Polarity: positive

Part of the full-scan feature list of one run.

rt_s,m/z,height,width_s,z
667,425.840,2.6e3,35,-
668,266.882,2.2e3,3,-
668,341.889,2.0e3,7,-
669,234.946,2.9e3,3,-
669,216.086,2.7e3,13,-
669,309.940,2.3e3,14,-
669,279.910,4.2e3,3,-
669,220.166,2.4e3,5,-
670,165.047,2.9e3,14,-
671,276.895,4.6e3,2,-
672,239.969,2.3e3,3,-
672,236.939,5.4e3,2,-
672,272.933,2.3e3,4,-
673,220.169,2.5e3,6,-
673,234.943,2.5e3,3,-
673,266.882,2.2e3,2,-
674,409.865,2.1e3,48,-
675,272.936,2.4e3,2,-
675,291.929,2.3e3,22,-
676,325.915,4.4e3,49,-
676,276.895,3.8e3,2,-
676,111.968,3.5e3,11,-
676,219.899,4.0e3,5,-
676,278.935,4.0e3,33,-
676,309.936,2.2e3,21,-
677,220.166,2.7e3,5,-
677,276.899,3.5e3,2,-
677,231.907,2.7e3,3,-
679,248.900,2.6e3,3,-
679,279.096,4.8e3,3,-
680,276.895,3.1e3,4,-
680,274.961,3.1e3,19,-
680,279.910,4.6e3,11,-
681,219.896,3.7e3,3,-
681,255.945,8.2e3,3,-
682,217.997,4.0e3,35,-
682,231.904,3.1e3,14,-
682,279.907,4.6e3,5,-
682,272.936,2.7e3,4,-
683,248.900,2.5e3,3,-
683,216.086,2.8e3,13,-
683,220.169,2.7e3,3,-
684,231.904,3.1e3,3,-
685,279.096,5.0e3,3,-
686,248.900,2.3e3,27,-
686,241.999,2.1e3,2,-
687,279.092,5.0e3,3,-
687,288.923,2.1e3,13,-
687,266.882,2.4e3,5,-
688,279.910,4.3e3,10,-
688,219.899,3.6e3,2,-
688,220.169,2.8e3,3,-
688,216.086,2.6e3,3,-
688,111.968,2.7e3,3,-
690,276.899,2.4e3,2,-
690,198.941,1.3e4,1,-
690,350.833,9.0e3,2,-
690,231.909,7.9e3,2,-
690,100.112,7.1e3,2,-
690,280.094,6.9e3,3,-
690,368.846,6.4e3,4,-
690,220.874,6.4e3,3,-
690,428.002,3.1e3,3,-
690,101.950,2.8e3,15,-
690,461.806,2.8e3,2,-
690,216.950,2.1e3,10,-
690,272.936,2.9e3,5,-
690,239.969,2.8e3,3,-
691,111.984,2.6e3,4,-
691,239.966,3.0e3,5,-
691,258.979,2.2e3,8,-
692,216.086,2.9e3,5,-
692,248.904,2.2e3,3,-
693,263.928,2.5e3,27,-
693,309.937,2.4e3,5,-
693,255.000,5.7e3,3,-
694,266.878,2.3e3,6,-
694,276.899,2.5e3,6,-
694,241.995,2.2e3,4,-
695,247.894,2.5e3,3,-
696,279.910,3.9e3,3,-
696,236.939,4.5e3,5,-
697,112.956,2.3e3,2,-
699,263.932,2.3e3,4,-
699,165.046,3.5e3,38,2
700,216.086,2.9e3,4,-
700,309.937,2.0e3,9,-
700,231.904,3.3e3,3,-
702,279.910,3.8e3,4,-
702,272.933,3.2e3,4,-
703,241.995,2.1e3,5,-
704,184.004,2.2e3,4,-
704,272.936,3.0e3,3,-
705,219.005,4.1e3,8,-
705,278.935,3.3e3,3,-
705,155.978,2.6e3,2,-
705,279.092,5.1e3,10,1
705,219.896,3.2e3,5,-
705,220.166,3.1e3,3,-
706,219.008,4.2e3,3,-
707,274.961,3.6e3,4,-
707,155.979,2.5e3,2,-
707,236.942,4.3e3,3,-
708,263.928,2.5e3,9,-
708,266.882,2.1e3,6,-
709,177.952,4.5e3,3,-
709,278.935,3.0e3,6,-
710,282.903,2.4e3,3,-
711,219.005,4.1e3,3,-
711,216.086,3.0e3,10,-
711,266.878,2.3e3,4,-
712,155.977,2.5e3,2,-
712,274.965,4.0e3,7,-
713,219.008,3.8e3,2,-
713,239.966,3.1e3,15,-
713,282.907,2.1e3,3,-
713,220.169,3.2e3,3,-
713,220.166,3.2e3,3,-
714,231.907,3.8e3,4,-
714,274.961,3.8e3,3,-
714,239.969,3.4e3,3,-
715,274.965,4.0e3,4,-
715,279.910,3.5e3,2,-
716,236.939,4.0e3,3,-
716,272.933,3.2e3,3,-
716,282.903,2.3e3,6,-
716,156.041,3.1e3,8,-
717,272.936,3.0e3,1,-
718,239.966,3.2e3,4,-
